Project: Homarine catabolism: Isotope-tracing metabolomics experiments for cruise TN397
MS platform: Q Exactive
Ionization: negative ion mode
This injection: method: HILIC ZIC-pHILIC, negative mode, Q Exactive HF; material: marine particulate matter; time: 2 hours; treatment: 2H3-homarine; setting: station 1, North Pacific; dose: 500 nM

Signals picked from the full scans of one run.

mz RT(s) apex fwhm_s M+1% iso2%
115.0026 94 4.2e4 10 - -
159.0302 94 3.9e4 8 - -
159.0067 95 3.1e5 7 - -
223.0972 95 6.5e4 8 - -
228.0695 95 4.7e4 19 - -
157.0100 96 1.7e5 6 - -
209.0816 96 1.1e5 9 - -
289.1447 96 7.0e4 7 - -
154.0613 96 6.7e4 6 - -
149.0824 96 6.5e4 20 - -
216.9652 96 5.2e4 4 - -
171.1019 97 2.0e5 16 - -
98.0236 97 1.7e5 15 - -
421.1719 97 1.4e5 8 - -
383.8814 97 1.3e5 4 - -
381.8817 97 1.3e5 6 - -
151.0392 97 1.2e5 6 - -
112.0505 97 8.9e4 19 - -
241.1082 97 7.7e4 7 - -
392.8466 97 7.4e4 5 - -
153.0912 97 7.0e4 22 - -
137.0709 97 4.5e4 13 - -
124.0342 97 4.2e4 9 - -
165.0402 98 1.2e5 8 - -
390.8477 98 7.3e4 5 - -
203.0932 98 5.3e4 13 - -
179.0569 98 4.3e4 10 - -
145.0861 99 1.5e5 6 - -
329.1245 99 1.2e5 10 - -
213.0890 99 7.2e4 6 - -
173.1176 99 7.2e4 7 - -
176.8427 99 5.2e4 5 - -
207.0117 100 4.1e5 6 - -
61.0011 100 3.8e5 3 - -
287.1138 100 7.0e4 6 - -
239.0923 100 6.2e4 15 - -
155.0706 100 3.9e4 13 - -
112.9845 101 1.6e5 5 - -
163.0757 101 6.9e4 17 - -
215.0094 101 6.2e4 9 - -
473.2831 101 4.6e4 17 - -
238.1277 101 4.5e4 5 - -
349.2023 102 1.8e5 21 - -
225.0767 102 8.5e4 14 - -
300.1818 103 1.8e5 9 - -
89.0416 103 9.0e4 9 - -
227.0003 104 3.9e4 4 - -
375.1299 105 1.8e5 11 - -
201.0768 105 1.3e5 9 - -
224.9847 105 1.0e5 6 - -
61.0269 105 1.0e5 35 - -
255.0875 105 1.0e5 7 - -
119.0492 105 8.2e4 12 - -
223.0971 105 6.2e4 9 - -
227.2015 105 5.6e4 20 - -
136.9475 105 4.5e4 14 - -
61.1151 106 2.4e5 6 - -
199.0066 106 1.4e5 5 - -
211.0971 106 1.1e5 15 - -
112.0142 106 6.3e4 29 - -
147.0838 106 6.1e4 8 - -
249.0452 106 4.1e4 10 - -
122.0349 107 3.1e5 8 - -
137.0235 107 1.9e5 6 - -
183.1020 107 9.7e4 9 - -
160.0835 107 9.0e4 9 - -
119.0353 107 7.9e4 9 - -
143.0353 107 7.3e4 15 - -
83.0432 107 6.8e4 22 - -
187.0731 107 6.7e4 26 - -
188.0573 107 6.6e4 42 - -
199.0733 107 6.1e4 11 - -
117.0447 107 6.1e4 25 - -
61.0368 107 6.1e4 6 - -
129.0547 108 1.8e5 8 - -
180.0330 108 8.5e4 5 - -
199.1046 108 6.4e4 17 - -
287.1291 109 9.8e4 7 - -
117.0194 109 8.9e4 10 - -
137.0459 109 7.6e4 30 - -
175.0394 109 5.7e4 5 - -
176.0573 109 4.5e4 15 - -
178.0726 109 3.9e4 10 - -
107.0490 109 3.8e4 11 - -
61.0012 110 3.2e5 11 - -
305.1244 110 2.5e5 7 - -
149.0460 110 2.0e5 33 - -
215.0924 110 9.2e4 8 - -
147.0303 110 6.8e4 28 - -
94.0035 110 6.4e4 18 - -
146.0463 110 5.7e4 11 - -
68.0242 110 5.6e4 13 - -
115.0057 110 4.9e4 8 - -
199.0614 110 4.9e4 8 - -
171.0114 111 4.1e5 6 - -
104.0243 111 1.3e5 15 - -
109.9409 111 7.5e4 32 - -
96.0192 111 6.2e4 12 - -
126.0299 111 4.9e4 9 - -
110.0712 111 4.8e4 4 - -
98.9546 112 2.5e5 7 - -
138.0187 113 1.6e5 6 - -
179.0568 113 6.1e4 9 - -
111.0441 113 5.7e4 7 - -
113.0597 113 5.7e4 16 - -
241.0718 114 1.1e5 15 - -
109.0509 114 1.0e5 10 - -
213.0434 114 8.4e4 5 - -
134.0543 114 5.1e4 5 - -
131.0704 114 2.9e5 5 - -
163.0393 114 5.0e4 9 - -
249.1779 115 5.7e4 4 - -
157.0862 116 1.5e5 13 - -
248.7661 116 6.4e4 29 - -
167.0194 116 6.1e4 9 - -
211.9121 116 5.1e4 7 - -
61.9695 116 4.8e4 5 - -
102.0549 117 1.6e5 13 - -
336.3275 117 6.6e4 30 - -
93.0275 117 6.4e4 38 - -
291.1088 118 2.2e5 10 - -
215.1180 118 9.8e4 13 - -
245.1029 118 8.3e4 10 - -
96.0444 118 7.3e4 24 - -
149.0824 118 6.1e4 14 - -
203.0930 118 5.7e4 12 - -
211.0733 118 5.2e4 8 - -
136.9475 118 4.6e4 11 - -
108.0444 118 4.5e4 11 - -
431.2436 118 3.8e4 11 - -
173.1176 119 5.6e4 6 - -
311.1690 119 4.4e4 12 - -
157.0114 119 4.0e4 5 - -
129.0297 119 3.8e4 16 - -
182.0942 120 5.1e4 5 - -
239.1129 120 4.8e4 40 - -
99.0440 120 4.4e4 8 - -
115.0390 122 1.3e5 9 - -
199.0609 123 2.1e5 15 - -
144.0558 124 2.2e5 5 - -
174.0779 124 1.2e5 11 - -
187.0732 124 8.2e4 5 - -
211.0733 124 7.1e4 7 - -
158.0715 124 7.1e4 33 - -
122.0349 124 3.9e5 10 - -
159.0668 124 3.4e5 10 - -
172.0622 124 2.1e5 9 - -
202.0731 124 1.5e5 7 - -
160.0509 124 1.2e5 4 - -
191.0932 124 1.2e5 5 - -
216.0889 124 1.1e5 8 - -
183.0667 124 1.1e5 19 - -
119.0240 124 1.1e5 10 - -
213.0889 124 1.0e5 27 - -
210.0783 124 7.9e4 8 - -
142.0401 124 7.9e4 6 - -
117.0448 124 7.7e4 6 - -
239.1063 124 7.7e4 41 - -
121.0590 124 7.4e4 15 - -
149.0824 124 7.3e4 13 - -
162.9022 124 7.3e4 6 - -
156.0558 124 7.1e4 32 - -
176.0573 124 7.0e4 9 - -
203.0933 124 7.0e4 9 - -
164.8991 124 6.9e4 5 - -
119.0352 124 6.3e4 15 - -
150.0300 124 6.2e4 9 - -
179.0568 124 6.0e4 5 - -
108.0444 124 5.7e4 5 - -
201.0888 124 5.6e4 5 - -
154.0613 124 5.6e4 7 - -
218.1047 124 5.1e4 22 - -
139.0616 124 4.4e4 15 - -
365.1971 124 4.0e4 6 - -
225.0767 124 4.0e4 5 - -
61.0360 125 1.1e5 42 - -
473.2832 125 5.4e4 15 - -
196.0624 125 4.9e4 22 - -
165.0406 125 4.6e4 6 - -
94.0035 126 1.0e5 12 - -
68.0242 126 7.3e4 19 - -
151.0392 126 6.9e4 18 - -
238.1276 126 6.8e4 16 - -
146.0543 126 5.5e4 22 - -
83.0433 126 5.0e4 11 - -
107.0604 126 3.8e4 5 - -
125.0710 127 6.1e4 7 - -
227.2016 127 6.0e4 16 - -
214.0804 128 1.5e5 20 - -
193.1078 128 1.4e5 5 - -
114.9352 128 1.2e5 50 - -
105.0546 128 5.7e4 4 - -
174.0665 129 6.6e4 89 - -
100.0029 129 5.7e4 14 - -
137.0710 129 5.4e4 19 - -
227.0565 129 5.4e4 10 - -
115.0502 130 7.3e4 9 - -
228.0888 130 6.8e4 13 - -
116.9333 130 6.3e4 15 - -
187.0612 131 1.5e5 18 - -
183.1018 131 6.3e4 6 - -
336.3274 132 6.4e4 15 - -
156.9957 132 6.0e4 8 - -
208.6119 133 2.6e5 8 - -
61.0018 133 1.8e5 17 - -
417.2287 133 1.6e5 9 - -
226.9916 133 4.3e4 14 - -
92.0205 134 2.4e5 5 - -
283.1189 134 1.2e5 11 - -
143.0704 134 1.1e5 12 - -
152.9854 134 9.0e4 6 - -
157.0512 134 4.6e5 5 - -
93.0002 134 3.9e5 5 - -
74.9896 134 2.8e5 6 - -
119.0604 134 1.9e5 5 - -
93.0178 134 1.3e5 5 - -
148.0620 134 1.3e5 6 - -
159.1019 134 9.6e4 5 - -
91.9559 134 7.3e4 5 - -
162.0665 135 2.6e5 5 - -
117.0546 135 2.4e5 6 - -
116.0243 135 2.2e5 5 - -
135.0666 135 2.1e5 5 - -
173.0824 135 2.1e5 6 - -
215.0095 135 3.6e4 15 - -
69.0082 136 3.7e5 4 - -
138.0663 136 3.7e5 6 - -
108.0556 136 3.4e5 5 - -
186.0779 136 2.9e5 10 - -
134.0714 136 2.6e5 5 - -
84.0192 136 2.3e5 4 - -
161.0825 136 2.1e5 5 - -
162.0777 136 2.1e5 5 - -
125.0346 136 2.1e5 5 - -
104.0242 136 1.9e5 6 - -
123.0666 136 1.8e5 5 - -
98.0348 136 1.7e5 7 - -
190.0729 136 1.7e5 4 - -
99.0440 136 1.7e5 5 - -
152.0457 136 1.6e5 5 - -
188.0934 136 1.4e5 14 - -
84.0273 136 1.4e5 9 - -
138.0299 136 1.3e5 5 - -
137.0459 136 1.3e5 4 - -
80.0242 136 1.3e5 5 - -
120.0192 136 1.2e5 5 - -
94.0035 136 1.0e5 6 - -
199.0734 136 9.6e4 8 - -
146.0462 136 9.5e4 8 - -
112.0393 136 8.8e4 66 - -
176.0572 136 8.6e4 7 - -
204.0886 136 8.5e4 14 - -
115.0502 136 8.4e4 12 - -
71.0126 136 8.0e4 41 - -
314.0844 136 7.3e4 6 - -
176.0937 136 7.1e4 4 - -
85.0031 136 7.0e4 11 - -
158.0715 136 6.9e4 12 - -
179.0568 136 6.0e4 11 - -
125.0710 136 5.7e4 11 - -
96.0444 136 5.4e4 5 - -
164.0652 136 5.2e4 9 - -
137.0540 136 5.1e4 8 - -
115.0026 136 5.0e4 15 - -
176.0824 136 4.6e4 7 - -
136.9474 136 4.3e4 8 - -
357.0619 137 4.3e5 5 - -
129.0547 137 3.9e5 5 - -
215.0998 137 3.7e5 5 26 -
182.0942 137 1.9e5 5 - -
201.0769 137 1.7e5 5 - -
175.0863 137 1.5e5 4 - -
200.0939 137 1.3e5 10 - -
173.0453 137 1.2e5 9 - -
127.0026 137 1.1e5 4 - -
101.0232 137 1.0e5 9 - -
415.2126 137 9.5e4 4 - -
113.0233 137 9.3e4 7 - -
189.0837 137 9.2e4 6 - -
181.0864 137 9.0e4 6 - -
180.0782 137 8.4e4 5 - -
431.2079 137 8.4e4 6 - -
197.0816 137 7.6e4 7 - -
223.0973 137 6.8e4 5 - -
229.0716 137 4.8e4 5 - -
202.1099 137 4.7e4 7 - -
363.1816 137 4.5e4 5 - -
143.0341 138 2.2e5 4 - -
211.0971 138 2.2e5 4 - -
216.1076 138 1.8e5 5 35 -
99.0076 138 1.8e5 5 - -
351.1815 138 1.1e5 4 - -
190.0917 138 1.1e5 4 - -
99.0552 138 4.7e4 7 - -
205.0726 138 4.4e4 6 - -
233.0667 139 2.5e5 4 - -
191.0561 139 9.4e4 6 - -
128.0343 139 6.4e4 132 - -
137.0347 140 2.9e5 5 - -
93.0446 140 9.4e4 13 - -
210.0782 140 7.5e4 10 - -
114.0675 140 6.0e4 4 - -
115.0057 140 5.7e4 7 - -
117.0447 140 5.6e4 12 - -
151.0504 140 5.5e4 9 - -
124.0585 140 5.4e4 4 - -
80.0106 140 4.1e4 10 - -
116.0342 140 3.8e4 6 - -
61.0271 142 9.8e4 12 - -
90.9702 142 4.8e4 19 - -
150.0300 142 4.4e4 6 - -
169.0976 143 2.1e5 38 - -
122.0237 143 9.5e4 12 - -
129.0295 143 4.1e4 9 - -
207.0873 144 7.8e4 16 - -
213.0735 146 1.2e5 6 - -
154.9978 146 4.0e4 5 - -
61.0014 147 2.6e5 7 - -
74.9926 147 5.8e4 10 - -
215.0093 147 5.6e4 10 - -
61.0430 148 5.4e4 6 - -
239.1129 148 4.4e4 37 - -
114.0550 148 4.1e4 6 - -
283.6375 148 3.7e4 14 - -
100.0029 149 5.7e4 20 - -
151.0391 149 3.9e4 6 - -
122.0348 150 3.5e5 10 - -
112.0141 150 6.2e4 16 - -
94.0287 151 1.6e5 10 - -
174.0665 151 7.9e4 9 - -
79.0290 151 7.6e4 27 - -
191.0932 151 6.1e4 17 - -
146.0543 151 5.4e4 8 - -
99.0552 151 4.7e4 15 - -
178.0726 151 4.5e4 8 - -
222.9699 151 4.0e4 17 - -
116.0342 151 3.9e4 5 - -
147.0304 152 5.6e4 11 - -
122.0349 155 4.5e5 5 - -
90.0086 155 2.9e5 9 - -
151.0616 155 8.8e4 14 - -
203.0932 155 7.8e4 8 - -
188.0571 155 7.7e4 9 - -
176.0572 155 7.2e4 14 - -
110.0236 155 6.5e4 11 - -
243.1000 155 5.2e4 6 - -
134.0588 155 4.9e4 6 - -
178.0616 155 4.5e4 11 - -
112.0393 155 4.2e4 7 - -
189.0889 155 3.9e4 10 - -
146.0462 155 7.3e4 18 - -
119.0353 155 7.0e4 21 - -
117.0447 155 6.9e4 11 - -
115.0291 155 6.8e4 12 - -
210.0783 155 6.4e4 7 - -
169.0512 155 6.3e4 13 - -
123.0189 155 5.9e4 21 - -
143.0351 155 5.9e4 13 - -
116.9334 157 2.1e5 8 - -
337.9062 157 1.9e5 9 - -
228.0696 157 6.6e4 37 - -
108.0444 157 5.5e4 8 - -
187.0732 157 5.0e4 7 - -
129.0296 157 4.9e4 7 - -
80.0242 157 4.8e4 11 - -
124.0588 157 4.7e4 14 - -
96.0443 157 4.3e4 7 - -
227.2015 157 4.1e4 10 - -
339.9043 158 1.0e5 8 - -
132.8668 158 6.1e4 6 - -
61.0430 158 5.1e4 13 - -
123.9010 159 7.5e4 10 - -
122.0349 161 3.8e5 5 - -
121.0590 161 7.5e4 27 - -
134.0588 161 3.8e4 4 - -
78.9177 162 6.7e4 19 - -
112.0393 162 4.4e4 9 - -
249.9920 162 3.9e4 10 - -
61.1152 163 2.4e5 51 - -
191.0568 163 4.6e4 5 - -
74.9926 163 3.8e4 8 - -
222.9698 164 4.7e4 16 - -
122.0237 164 4.4e4 12 - -
99.0440 164 3.9e4 8 - -
102.0549 165 2.5e5 93 - -
204.0885 167 6.6e4 22 - -
93.0277 167 4.8e4 18 - -
238.1277 167 4.7e4 22 - -
227.1051 168 4.4e4 10 - -
99.0552 168 4.2e4 7 - -
151.0504 168 4.0e4 11 - -
143.0704 169 3.8e4 8 - -
473.2828 171 4.9e4 15 - -
165.0406 171 3.7e4 7 - -
214.0803 172 1.5e5 9 - -
61.0270 173 1.0e5 52 - -
79.9562 173 5.2e4 6 - -
112.0141 174 6.3e4 21 - -
212.1325 174 4.6e4 6 - -
230.1047 175 4.0e4 8 - -
